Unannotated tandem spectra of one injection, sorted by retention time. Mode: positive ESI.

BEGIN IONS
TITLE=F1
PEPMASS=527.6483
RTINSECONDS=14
365.088 49
354.114 53
305.071 100
264.077 76
255.073 38
245.050 58
184.094 59
184.074 70
183.051 68
174.043 41
END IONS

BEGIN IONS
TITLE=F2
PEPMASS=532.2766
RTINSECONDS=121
464.248 100
447.232 10
419.220 7
418.243 13
336.189 12
318.185 9
290.185 15
END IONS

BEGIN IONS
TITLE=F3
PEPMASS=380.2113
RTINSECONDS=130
366.180 30
286.151 61
269.126 25
268.144 34
261.127 20
233.129 79
226.119 33
175.119 67
136.075 100
70.067 56
END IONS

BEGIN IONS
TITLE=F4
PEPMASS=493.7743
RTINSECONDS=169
401.189 15
400.184 100
383.204 15
382.174 13
354.183 20
301.119 19
237.119 25
233.130 28
200.137 17
181.097 14
END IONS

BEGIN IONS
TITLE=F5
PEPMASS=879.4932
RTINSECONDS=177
879.493 100
555.313 13
536.328 11
535.323 34
507.328 12
436.256 9
422.240 8
345.177 36
325.188 12
226.120 14
END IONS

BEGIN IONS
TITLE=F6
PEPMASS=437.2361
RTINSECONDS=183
435.258 93
365.223 15
364.222 100
325.223 10
318.215 14
251.135 25
226.157 21
226.119 15
159.114 36
129.103 16
END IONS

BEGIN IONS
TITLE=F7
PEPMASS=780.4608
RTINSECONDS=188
780.461 100
666.401 27
665.398 69
567.333 16
566.330 52
552.315 27
467.262 31
453.247 30
354.178 28
226.119 13
END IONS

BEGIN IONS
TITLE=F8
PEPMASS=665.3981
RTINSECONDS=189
665.402 23
663.369 26
660.345 39
622.029 100
552.312 15
467.262 15
453.241 25
354.177 36
226.120 29
211.146 22
END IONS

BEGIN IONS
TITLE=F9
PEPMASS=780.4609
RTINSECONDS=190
780.461 100
666.401 26
665.399 72
567.332 17
566.329 56
552.316 29
467.262 27
453.247 32
354.178 27
226.119 20
END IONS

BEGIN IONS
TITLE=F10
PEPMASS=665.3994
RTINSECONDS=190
665.402 10
623.025 11
622.029 100
551.319 43
437.254 11
436.254 19
323.170 14
229.154 12
226.121 22
211.146 14
END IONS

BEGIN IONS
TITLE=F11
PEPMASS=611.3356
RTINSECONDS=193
611.333 30
352.198 48
282.181 16
261.123 30
233.129 17
197.130 19
169.134 30
156.076 100
136.076 29
110.072 20
END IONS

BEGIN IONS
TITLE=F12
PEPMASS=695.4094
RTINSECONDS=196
695.409 74
678.399 42
677.399 98
354.178 59
342.240 73
337.151 100
211.145 32
209.093 27
208.108 38
183.150 33
END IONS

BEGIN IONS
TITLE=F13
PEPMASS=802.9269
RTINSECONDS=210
555.317 7
436.255 7
356.219 8
346.181 15
345.178 100
328.152 7
327.164 10
243.135 7
226.120 42
198.124 10
END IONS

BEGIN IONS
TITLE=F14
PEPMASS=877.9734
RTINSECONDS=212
873.555 8
623.372 19
622.872 32
373.192 21
372.188 100
355.161 11
285.148 10
229.120 8
226.119 30
201.123 8
END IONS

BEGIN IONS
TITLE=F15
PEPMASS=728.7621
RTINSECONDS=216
663.405 15
661.350 43
660.348 100
606.833 22
606.330 31
453.247 24
400.230 17
383.206 21
354.176 31
226.120 37
END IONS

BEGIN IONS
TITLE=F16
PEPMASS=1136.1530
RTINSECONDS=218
1136.154 100
1043.604 6
1043.101 8
1042.599 9
930.547 4
930.048 4
849.521 5
660.347 4
226.156 8
226.119 9
END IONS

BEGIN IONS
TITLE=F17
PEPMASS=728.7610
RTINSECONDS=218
661.346 16
660.350 28
606.833 9
606.329 11
453.245 8
417.718 10
417.215 37
416.716 100
354.172 8
226.118 22
END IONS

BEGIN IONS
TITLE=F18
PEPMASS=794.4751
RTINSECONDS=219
794.475 100
680.415 24
679.412 61
651.418 13
567.331 25
566.329 76
538.334 30
454.248 15
453.245 62
340.162 22
END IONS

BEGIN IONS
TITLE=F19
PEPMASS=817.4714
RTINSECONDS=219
817.465 68
711.898 55
711.397 65
660.345 53
606.830 68
606.329 100
310.213 51
213.160 39
211.145 34
183.149 51
END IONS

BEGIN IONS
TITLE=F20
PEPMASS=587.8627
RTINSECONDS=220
423.285 34
381.241 35
380.740 72
366.743 33
226.155 46
226.119 90
198.123 31
183.149 30
159.113 100
116.070 94
END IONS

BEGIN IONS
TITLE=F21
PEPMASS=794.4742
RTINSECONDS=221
794.474 100
680.413 27
679.411 69
567.330 29
566.328 94
538.332 38
454.247 19
453.245 80
425.251 17
340.161 29
END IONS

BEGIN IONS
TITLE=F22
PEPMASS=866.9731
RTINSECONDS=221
866.973 100
659.349 21
589.298 31
461.238 14
415.254 32
360.193 22
298.178 18
261.124 33
233.130 25
211.143 14
END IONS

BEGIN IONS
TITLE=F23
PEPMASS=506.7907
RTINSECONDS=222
464.240 13
453.239 13
447.232 23
376.159 17
354.178 26
329.691 13
211.144 48
183.149 100
116.070 41
70.065 13
END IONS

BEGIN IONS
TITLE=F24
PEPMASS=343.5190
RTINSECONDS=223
338.165 21
337.171 41
302.135 23
288.137 100
270.114 17
255.124 20
253.108 28
193.096 18
86.096 71
70.065 31
END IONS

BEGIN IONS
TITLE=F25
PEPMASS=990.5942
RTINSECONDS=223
990.592 100
876.533 12
875.533 24
776.458 10
667.374 15
553.312 7
552.313 28
453.245 19
354.178 12
226.118 6
END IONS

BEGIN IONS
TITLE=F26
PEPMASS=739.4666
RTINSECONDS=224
739.466 100
640.399 10
608.373 22
509.305 14
495.290 35
424.253 26
396.223 24
325.186 26
197.128 22
169.133 13
END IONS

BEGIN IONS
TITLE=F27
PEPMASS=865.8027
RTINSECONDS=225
759.409 37
661.348 40
660.343 100
607.332 26
606.828 58
606.327 87
453.244 31
354.177 46
226.117 54
201.123 24
END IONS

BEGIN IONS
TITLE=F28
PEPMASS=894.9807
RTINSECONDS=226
826.425 14
825.422 32
808.398 11
530.298 29
529.294 100
440.247 15
436.253 11
327.165 32
309.154 19
226.117 43
END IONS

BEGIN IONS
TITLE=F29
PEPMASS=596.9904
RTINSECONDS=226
470.244 16
436.254 24
377.217 19
339.202 19
327.167 26
309.154 25
226.117 100
198.124 27
183.148 20
115.085 18
END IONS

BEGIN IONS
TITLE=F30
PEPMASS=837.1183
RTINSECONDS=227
634.369 28
633.366 61
529.797 28
423.232 33
371.190 40
354.165 31
352.196 100
258.107 56
230.111 46
156.076 85
END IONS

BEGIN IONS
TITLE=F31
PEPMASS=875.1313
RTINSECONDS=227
633.367 69
530.300 34
529.798 43
485.233 42
372.149 84
352.196 96
243.108 100
226.081 31
156.076 72
132.076 43
END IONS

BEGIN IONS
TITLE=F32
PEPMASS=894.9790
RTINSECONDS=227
826.422 11
825.422 29
530.294 28
529.292 100
440.248 15
436.248 11
327.164 35
309.155 21
279.133 14
226.117 58
END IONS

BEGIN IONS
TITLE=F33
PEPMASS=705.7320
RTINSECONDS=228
552.310 12
504.240 9
453.243 16
354.176 19
245.131 12
244.128 100
226.117 27
198.123 8
159.112 16
147.076 16
END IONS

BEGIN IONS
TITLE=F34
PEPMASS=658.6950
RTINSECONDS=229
448.227 47
405.211 50
252.108 38
242.148 64
214.154 100
205.117 49
197.128 53
183.148 50
169.132 48
136.075 55
END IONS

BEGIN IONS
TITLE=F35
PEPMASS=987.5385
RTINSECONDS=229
987.539 100
866.466 20
862.470 23
785.438 24
784.935 28
426.230 20
405.210 43
242.148 77
214.153 67
136.075 21
END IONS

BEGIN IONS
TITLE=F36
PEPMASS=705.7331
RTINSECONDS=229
552.309 14
453.243 20
380.740 12
354.175 33
244.128 100
227.101 12
226.118 45
198.122 13
159.112 18
147.075 21
END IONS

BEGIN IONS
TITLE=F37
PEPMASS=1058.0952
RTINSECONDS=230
1058.098 27
603.314 7
552.305 7
505.246 19
504.241 51
453.247 7
354.172 8
245.131 17
244.127 100
226.117 9
END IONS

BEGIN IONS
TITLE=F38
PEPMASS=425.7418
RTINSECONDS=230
420.222 13
323.170 42
226.118 30
211.143 31
205.096 14
188.070 100
183.148 35
159.091 25
146.059 36
70.065 14
END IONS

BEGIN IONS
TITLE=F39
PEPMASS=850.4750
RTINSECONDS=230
850.474 100
738.395 22
737.392 47
640.340 18
437.255 11
436.253 43
415.231 32
323.169 20
211.143 29
183.148 18
END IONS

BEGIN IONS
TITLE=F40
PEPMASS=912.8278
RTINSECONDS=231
912.825 37
633.367 70
598.316 31
530.302 31
529.799 50
485.232 40
356.191 31
352.196 100
228.134 31
156.076 57
END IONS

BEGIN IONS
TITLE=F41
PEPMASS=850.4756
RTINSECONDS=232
850.475 100
738.394 24
737.393 53
640.341 18
437.256 12
436.253 46
415.232 36
323.169 25
211.143 36
183.149 23
END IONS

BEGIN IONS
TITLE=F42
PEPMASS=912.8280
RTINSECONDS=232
633.367 67
529.800 41
485.233 43
478.262 33
379.195 31
356.191 31
352.196 100
228.133 32
226.118 36
156.076 70
END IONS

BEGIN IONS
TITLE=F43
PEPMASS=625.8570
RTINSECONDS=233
624.032 17
623.028 100
622.025 36
453.243 18
376.186 9
354.176 23
261.122 18
233.127 29
226.118 11
116.070 27
END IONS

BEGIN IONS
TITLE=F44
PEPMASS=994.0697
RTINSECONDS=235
994.070 34
663.400 16
475.254 18
453.244 17
377.188 23
376.186 100
354.177 21
261.123 63
233.127 33
226.118 18
END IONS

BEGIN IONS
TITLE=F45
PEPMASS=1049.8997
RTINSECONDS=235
1049.900 32
1045.587 50
1044.575 100
839.949 39
839.446 39
763.408 44
735.906 36
735.406 61
522.793 41
485.233 42
END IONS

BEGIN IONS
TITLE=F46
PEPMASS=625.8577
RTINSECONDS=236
624.031 18
623.029 100
622.026 36
558.014 3
541.008 6
540.004 7
478.990 2
477.990 4
475.993 2
393.969 3
END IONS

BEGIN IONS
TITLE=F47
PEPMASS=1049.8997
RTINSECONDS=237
785.941 52
785.441 42
783.912 45
783.409 42
701.879 44
572.830 46
485.233 70
426.233 44
372.150 100
243.108 87
END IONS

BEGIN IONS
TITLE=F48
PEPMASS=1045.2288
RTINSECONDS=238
862.475 59
785.441 59
784.940 60
782.905 51
644.834 52
572.328 59
485.235 76
426.234 49
372.151 100
243.109 88
END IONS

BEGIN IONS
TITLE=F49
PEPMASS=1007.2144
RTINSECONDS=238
1007.216 100
862.475 58
784.941 57
726.386 51
725.885 59
572.328 81
426.233 50
371.192 64
258.108 59
230.114 50
END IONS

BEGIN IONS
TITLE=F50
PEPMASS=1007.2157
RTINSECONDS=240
1007.215 72
862.472 91
785.442 78
725.886 71
572.828 72
572.329 100
426.236 85
371.192 100
258.108 86
230.113 80
END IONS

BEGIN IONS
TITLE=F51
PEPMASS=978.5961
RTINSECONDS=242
978.596 100
680.415 21
679.413 55
651.418 10
567.332 13
566.329 42
538.335 14
453.246 30
340.161 8
300.192 8
END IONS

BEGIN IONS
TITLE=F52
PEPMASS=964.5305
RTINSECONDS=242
862.474 71
572.827 64
572.329 100
426.232 82
356.219 85
280.165 99
243.134 89
205.118 78
197.128 72
136.076 73
END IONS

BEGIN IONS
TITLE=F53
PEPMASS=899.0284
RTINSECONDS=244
899.027 100
842.487 24
841.988 26
784.953 22
784.454 30
436.256 25
226.155 32
226.119 21
211.145 33
183.150 29
END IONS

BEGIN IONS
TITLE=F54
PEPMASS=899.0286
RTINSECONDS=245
899.029 100
842.487 28
841.988 33
841.496 24
784.955 26
784.454 30
436.255 29
226.156 34
211.144 40
183.150 39
END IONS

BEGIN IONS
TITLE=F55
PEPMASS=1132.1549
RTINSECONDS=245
1132.155 100
1075.611 11
582.324 10
436.257 19
373.191 10
372.188 49
323.172 10
226.120 13
211.145 15
183.150 12
END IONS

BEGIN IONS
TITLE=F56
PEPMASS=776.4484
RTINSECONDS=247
759.415 29
661.350 38
660.347 100
436.257 15
400.231 19
383.206 18
354.178 30
226.120 46
211.145 18
183.150 18
END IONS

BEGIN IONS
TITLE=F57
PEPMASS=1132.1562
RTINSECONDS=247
1132.157 100
1128.952 16
1128.617 24
1128.281 19
1127.959 18
582.326 13
436.256 22
372.190 53
211.145 21
183.150 17
END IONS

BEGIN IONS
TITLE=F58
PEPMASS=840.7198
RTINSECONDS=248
729.406 73
598.322 66
572.330 69
448.232 70
280.167 99
227.176 66
205.119 98
199.181 100
183.150 82
136.076 77
END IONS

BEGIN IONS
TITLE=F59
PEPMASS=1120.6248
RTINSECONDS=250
1120.625 96
896.496 63
895.994 59
862.478 76
785.448 80
784.944 100
598.322 75
572.331 55
426.236 55
199.181 48
END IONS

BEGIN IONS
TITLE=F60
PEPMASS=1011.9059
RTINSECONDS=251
1011.905 48
633.374 44
529.806 26
423.238 21
411.298 21
352.200 91
298.215 100
185.129 73
157.135 27
156.078 47
END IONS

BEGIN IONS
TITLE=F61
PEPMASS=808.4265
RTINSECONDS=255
808.427 36
411.213 30
410.210 100
399.226 32
381.215 37
371.231 22
286.141 60
268.131 61
245.130 33
217.135 24
END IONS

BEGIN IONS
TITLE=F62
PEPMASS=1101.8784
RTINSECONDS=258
997.904 52
997.567 85
997.236 100
996.901 53
791.445 86
651.868 52
651.365 72
606.841 52
436.257 68
226.120 64
END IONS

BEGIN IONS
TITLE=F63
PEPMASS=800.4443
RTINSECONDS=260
695.450 26
507.224 37
399.226 24
381.216 49
371.231 24
357.252 51
286.141 82
268.130 100
226.120 38
185.092 29
END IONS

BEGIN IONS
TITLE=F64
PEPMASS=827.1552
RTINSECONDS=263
776.470 38
677.398 39
584.807 46
584.309 86
410.245 66
388.738 34
244.165 51
226.119 100
199.180 47
169.134 38
END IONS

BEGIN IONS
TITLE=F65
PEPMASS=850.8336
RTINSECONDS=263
776.467 26
677.399 26
636.408 29
620.333 56
619.827 78
410.239 38
315.204 26
227.177 32
226.120 100
199.180 26
END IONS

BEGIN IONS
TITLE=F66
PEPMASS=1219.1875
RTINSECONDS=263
997.569 53
997.231 63
996.902 45
885.985 48
825.432 95
624.374 67
511.290 100
440.254 40
327.168 53
226.119 75
END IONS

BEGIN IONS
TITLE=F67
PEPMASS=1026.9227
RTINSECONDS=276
826.482 83
801.977 69
801.479 75
752.442 66
751.942 72
713.400 69
584.308 85
367.236 76
268.168 100
226.120 68
END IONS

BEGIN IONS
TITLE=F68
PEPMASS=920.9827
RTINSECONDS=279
823.438 11
683.378 11
661.376 11
660.373 28
547.290 34
519.294 19
337.156 44
336.157 100
261.125 16
233.129 18
END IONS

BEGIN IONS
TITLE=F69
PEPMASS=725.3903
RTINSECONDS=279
566.333 20
453.248 34
425.253 14
340.164 44
301.196 16
300.193 100
226.119 22
211.146 52
203.141 14
183.151 51
END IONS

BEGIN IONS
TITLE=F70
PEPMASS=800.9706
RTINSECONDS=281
800.976 16
343.242 19
342.240 100
330.168 15
312.158 14
215.139 15
211.147 37
187.146 14
183.149 34
86.096 11
END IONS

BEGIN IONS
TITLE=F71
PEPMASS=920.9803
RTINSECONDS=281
660.377 9
547.290 12
377.194 16
376.192 100
341.148 12
337.155 17
336.157 34
211.145 11
183.152 11
166.054 16
END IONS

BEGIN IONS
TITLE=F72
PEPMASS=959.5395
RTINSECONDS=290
489.257 26
488.252 100
454.230 18
342.189 17
341.147 23
278.116 42
226.118 30
211.145 40
183.150 29
147.076 36
END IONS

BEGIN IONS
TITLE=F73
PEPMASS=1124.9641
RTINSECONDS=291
964.549 18
855.999 12
697.368 13
530.303 25
529.300 100
440.252 14
436.259 31
327.168 18
309.155 16
226.120 38
END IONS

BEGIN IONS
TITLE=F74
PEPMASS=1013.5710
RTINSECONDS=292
964.547 28
598.305 19
530.305 24
529.302 100
436.257 57
341.147 22
327.167 26
309.157 22
226.119 76
183.152 20
END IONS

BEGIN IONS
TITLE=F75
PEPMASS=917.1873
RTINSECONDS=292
488.257 8
454.232 12
452.291 7
361.199 22
360.197 100
341.147 20
263.144 14
211.146 39
183.151 34
101.072 10
END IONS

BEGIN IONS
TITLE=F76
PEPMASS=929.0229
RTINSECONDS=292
835.434 13
722.349 11
571.817 10
488.259 12
362.193 8
361.201 17
360.196 100
263.143 17
211.146 33
183.150 32
END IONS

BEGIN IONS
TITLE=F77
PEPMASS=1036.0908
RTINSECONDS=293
1036.089 21
856.497 16
811.473 10
488.262 13
452.293 12
361.198 20
360.197 100
263.147 14
211.144 32
183.151 27
END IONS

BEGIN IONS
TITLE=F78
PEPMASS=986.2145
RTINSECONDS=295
986.215 78
507.226 30
439.294 21
399.226 58
381.214 65
371.230 41
286.141 100
268.131 88
229.156 73
185.093 26
END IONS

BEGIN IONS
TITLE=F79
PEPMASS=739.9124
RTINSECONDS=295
399.226 15
371.228 12
286.141 45
268.131 39
245.128 11
230.158 16
229.155 100
185.093 14
110.072 16
70.067 13
END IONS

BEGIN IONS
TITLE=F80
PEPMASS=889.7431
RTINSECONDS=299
399.226 19
381.216 26
377.195 19
376.192 100
286.141 39
279.138 16
268.130 35
211.145 23
183.150 23
166.054 25
END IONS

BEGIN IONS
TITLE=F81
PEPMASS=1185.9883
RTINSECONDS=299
1185.987 23
504.251 11
399.225 25
381.215 23
377.195 19
376.191 100
371.231 12
286.141 27
279.138 10
268.131 21
END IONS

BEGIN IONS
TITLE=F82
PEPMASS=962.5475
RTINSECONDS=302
891.838 25
891.505 51
891.169 59
890.840 42
507.226 34
342.241 63
245.131 26
217.135 31
215.140 29
187.145 100
END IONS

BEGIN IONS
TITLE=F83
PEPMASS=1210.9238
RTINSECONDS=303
964.549 31
530.303 26
529.300 100
436.258 32
399.226 23
381.215 19
327.168 17
286.141 19
268.130 16
226.120 38
END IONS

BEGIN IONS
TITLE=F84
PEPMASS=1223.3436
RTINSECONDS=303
1223.344 64
489.259 23
488.255 100
399.226 44
381.215 41
371.231 21
286.141 42
278.118 33
268.131 34
211.146 16
END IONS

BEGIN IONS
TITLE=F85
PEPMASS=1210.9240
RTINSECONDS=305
964.548 30
530.303 28
529.300 100
436.258 33
399.226 22
381.215 22
327.168 19
286.141 22
268.131 17
226.120 39
END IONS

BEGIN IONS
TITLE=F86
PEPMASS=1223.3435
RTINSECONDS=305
1223.342 37
489.258 25
488.256 100
399.227 44
381.215 47
371.231 23
286.142 48
278.118 35
268.130 40
211.145 18
END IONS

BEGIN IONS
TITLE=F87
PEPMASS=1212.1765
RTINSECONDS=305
964.549 27
530.303 26
529.300 100
436.257 31
399.226 21
381.216 21
327.168 17
286.141 20
268.130 15
226.120 35
END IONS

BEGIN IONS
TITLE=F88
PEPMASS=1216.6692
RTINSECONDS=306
529.301 100
507.226 26
488.256 66
436.258 28
399.226 79
381.214 79
371.230 39
286.141 95
268.130 69
226.120 46
END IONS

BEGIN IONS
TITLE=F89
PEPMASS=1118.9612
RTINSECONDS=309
507.226 15
488.254 9
470.246 6
361.199 21
360.197 100
263.143 9
244.131 8
211.145 35
187.145 29
183.151 26
END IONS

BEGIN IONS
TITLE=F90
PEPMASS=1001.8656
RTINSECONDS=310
1001.865 62
996.198 58
995.862 50
547.292 66
354.180 48
337.152 100
300.193 82
226.121 47
211.146 49
183.150 53
END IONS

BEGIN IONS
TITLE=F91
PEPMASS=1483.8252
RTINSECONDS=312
865.516 48
840.467 31
677.397 34
567.335 25
566.332 84
453.249 50
413.278 53
340.164 24
300.194 100
211.145 30
END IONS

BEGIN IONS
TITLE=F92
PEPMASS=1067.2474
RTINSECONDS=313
911.504 19
566.328 14
453.248 17
413.277 15
340.161 15
301.195 13
300.194 100
226.119 21
211.144 29
183.151 30
END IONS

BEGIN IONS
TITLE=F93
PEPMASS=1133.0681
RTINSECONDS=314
738.402 48
737.401 100
436.256 31
415.235 44
399.226 34
381.214 27
323.173 31
286.141 25
226.119 26
211.146 26
END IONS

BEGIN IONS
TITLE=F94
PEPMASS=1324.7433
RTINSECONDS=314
842.991 57
842.488 88
841.988 97
624.371 50
511.288 65
436.257 100
399.225 75
381.216 62
286.142 76
226.118 83
END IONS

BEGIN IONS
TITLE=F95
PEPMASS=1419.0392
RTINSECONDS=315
1293.380 8
1293.047 10
1059.624 8
739.406 11
738.402 44
737.400 100
436.257 10
415.236 28
399.225 10
323.173 14
END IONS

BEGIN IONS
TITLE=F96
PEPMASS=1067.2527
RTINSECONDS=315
911.496 14
566.324 17
453.248 15
413.276 22
363.167 16
340.164 25
300.192 100
226.120 21
211.147 31
183.153 34
END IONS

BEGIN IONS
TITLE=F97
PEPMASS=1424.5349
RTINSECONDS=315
910.003 15
739.405 19
738.404 56
737.401 100
415.236 36
399.226 22
381.214 16
323.174 19
286.141 22
226.120 17
END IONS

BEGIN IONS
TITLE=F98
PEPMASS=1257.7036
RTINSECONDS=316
1072.608 14
865.515 11
566.331 16
453.247 19
413.276 22
340.165 20
301.198 12
300.194 100
211.147 21
183.149 12
END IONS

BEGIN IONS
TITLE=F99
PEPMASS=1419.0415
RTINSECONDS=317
739.406 10
738.403 45
737.400 100
533.310 8
436.257 11
415.236 31
399.225 9
381.215 9
323.173 15
286.141 8
END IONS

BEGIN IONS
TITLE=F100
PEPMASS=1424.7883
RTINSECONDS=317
910.003 17
909.500 17
738.404 50
737.399 100
415.236 38
399.225 23
381.215 19
323.172 17
286.140 21
268.129 19
END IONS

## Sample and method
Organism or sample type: Homo sapiens
Mass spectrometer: maXis
Study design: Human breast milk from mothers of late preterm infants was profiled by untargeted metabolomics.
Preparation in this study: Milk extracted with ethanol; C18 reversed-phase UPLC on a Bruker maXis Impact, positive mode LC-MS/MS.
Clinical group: healthy
Method: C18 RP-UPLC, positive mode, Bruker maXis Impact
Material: breast milk
Extract: ethanol
